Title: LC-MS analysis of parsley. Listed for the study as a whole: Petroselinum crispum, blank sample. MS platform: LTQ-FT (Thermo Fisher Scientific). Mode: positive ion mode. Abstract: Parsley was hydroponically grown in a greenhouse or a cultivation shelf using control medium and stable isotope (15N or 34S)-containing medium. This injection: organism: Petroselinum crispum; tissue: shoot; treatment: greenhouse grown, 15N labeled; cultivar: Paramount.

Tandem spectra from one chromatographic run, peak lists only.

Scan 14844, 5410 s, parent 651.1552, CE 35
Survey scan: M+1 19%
> (271.0692,100)
> (433.1143,6)
> (475.0792,5)
> (519.0555,58)
> (565.0456,6)

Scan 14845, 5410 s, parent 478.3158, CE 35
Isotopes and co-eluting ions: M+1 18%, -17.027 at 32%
> (168.9262,8)
> (191.0398,4)
> (229.7955,5)
> (268.0795,13)
> (275.1850,3)
> (286.1102,3)
> (287.1374,8)
> (297.3634,11)
> (328.1083,64)
> (362.6970,11)
> (367.2816,7)
> (390.2306,11)
> (405.2515,3)
> (418.2480,9)
> (420.3565,22)
> (432.4236,14)
> (460.4930,100)
> (469.3842,17)

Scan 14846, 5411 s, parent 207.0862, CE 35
> (68.9043,6)
> (88.9918,16)
> (110.9669,10)
> (123.0010,7)
> (128.9639,27)
> (133.0216,48)
> (145.0609,29)
> (146.9277,24)
> (149.1418,6)
> (151.0314,80)
> (161.0123,5)
> (165.0353,5)
> (166.0538,4)
> (175.0148,6)
> (176.0071,26)
> (177.0880,19)
> (178.9792,14)
> (189.0060,100)

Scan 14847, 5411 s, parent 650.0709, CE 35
> (271.2530,22)
> (294.0098,14)
> (360.2853,22)
> (371.2905,26)
> (387.2091,24)
> (429.3127,16)
> (433.0723,14)
> (477.8415,21)
> (505.1987,15)
> (517.3022,23)
> (519.0955,18)
> (535.4075,15)
> (537.4241,20)
> (589.4366,21)
> (590.6092,35)
> (591.4987,26)
> (631.5223,100)
> (632.2615,44)

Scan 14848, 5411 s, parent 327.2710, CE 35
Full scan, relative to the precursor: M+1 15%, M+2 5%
> (130.9707,5)
> (148.9575,4)
> (175.0638,4)
> (177.0215,5)
> (183.0427,4)
> (187.1353,4)
> (239.0027,6)
> (250.8494,13)
> (252.9616,19)
> (255.2764,12)
> (269.0686,8)
> (283.2269,9)
> (287.1025,4)
> (293.2319,4)
> (297.2101,7)
> (301.1350,4)
> (311.1594,100)
> (312.3523,6)

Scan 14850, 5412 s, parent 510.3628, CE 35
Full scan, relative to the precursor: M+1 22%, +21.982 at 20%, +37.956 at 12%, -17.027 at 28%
> (150.1468,11)
> (226.8838,12)
> (252.1485,14)
> (349.3481,22)
> (352.0690,27)
> (364.3559,11)
> (419.2831,17)
> (420.1721,100)
> (421.3226,41)
> (422.0310,12)
> (427.7096,18)
> (436.1251,41)
> (449.5065,17)
> (452.1078,11)
> (475.2335,26)
> (479.2142,11)
> (492.2165,73)
> (493.4177,40)

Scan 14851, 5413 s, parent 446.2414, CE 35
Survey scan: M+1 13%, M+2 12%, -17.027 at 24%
> (261.7888,9)
> (295.2882,12)
> (315.9954,9)
> (326.0724,10)
> (342.1635,20)
> (356.1894,10)
> (368.7116,13)
> (371.7262,8)
> (378.0172,11)
> (383.0758,11)
> (390.2689,12)
> (402.2047,9)
> (410.0944,15)
> (410.9850,8)
> (428.4215,100)
> (429.2987,32)
> (430.1432,23)
> (431.2236,9)

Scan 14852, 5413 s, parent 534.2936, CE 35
> (165.0750,13)
> (208.9437,16)
> (237.0612,36)
> (253.1285,37)
> (280.9275,73)
> (296.2744,35)
> (308.9670,36)
> (328.0390,12)
> (366.2665,14)
> (369.0564,14)
> (404.2306,21)
> (426.7373,53)
> (456.4904,15)
> (457.1536,13)
> (498.7077,100)
> (515.2151,26)
> (516.3218,23)
> (517.3303,21)

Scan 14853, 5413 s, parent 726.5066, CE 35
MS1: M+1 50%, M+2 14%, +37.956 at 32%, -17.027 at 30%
> (363.0714,35)
> (373.1121,10)
> (379.3658,11)
> (393.3331,10)
> (401.2942,12)
> (435.2574,18)
> (469.6569,10)
> (540.1624,11)
> (597.4726,100)
> (640.3254,14)
> (641.6373,16)
> (657.3605,28)
> (682.3911,32)
> (691.4252,16)
> (695.2802,17)
> (707.5091,10)
> (708.5159,59)
> (709.1346,68)

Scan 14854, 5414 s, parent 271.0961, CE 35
> (152.8945,4)
> (203.0977,100)
> (215.0278,5)
> (229.1512,4)
> (253.1852,7)
> (254.0935,3)

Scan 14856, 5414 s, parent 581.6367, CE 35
> (277.1928,13)
> (331.1581,10)
> (386.3767,13)
> (391.3176,9)
> (417.0275,13)
> (447.2778,12)
> (449.2153,14)
> (489.6904,22)
> (510.0865,9)
> (521.2145,15)
> (523.4218,8)
> (525.3270,10)
> (529.4489,8)
> (535.3738,15)
> (545.2726,14)
> (553.4875,9)
> (563.2805,100)
> (564.3965,8)

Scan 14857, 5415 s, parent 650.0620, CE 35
> (301.1337,16)
> (417.2090,15)
> (459.0600,17)
> (485.3261,30)
> (519.4501,15)
> (535.5741,15)
> (545.4722,35)
> (550.2731,23)
> (557.2114,24)
> (561.3714,19)
> (575.4252,59)
> (577.3169,29)
> (589.5709,24)
> (593.4045,45)
> (613.2349,18)
> (617.4312,22)
> (631.2972,100)
> (632.2908,29)
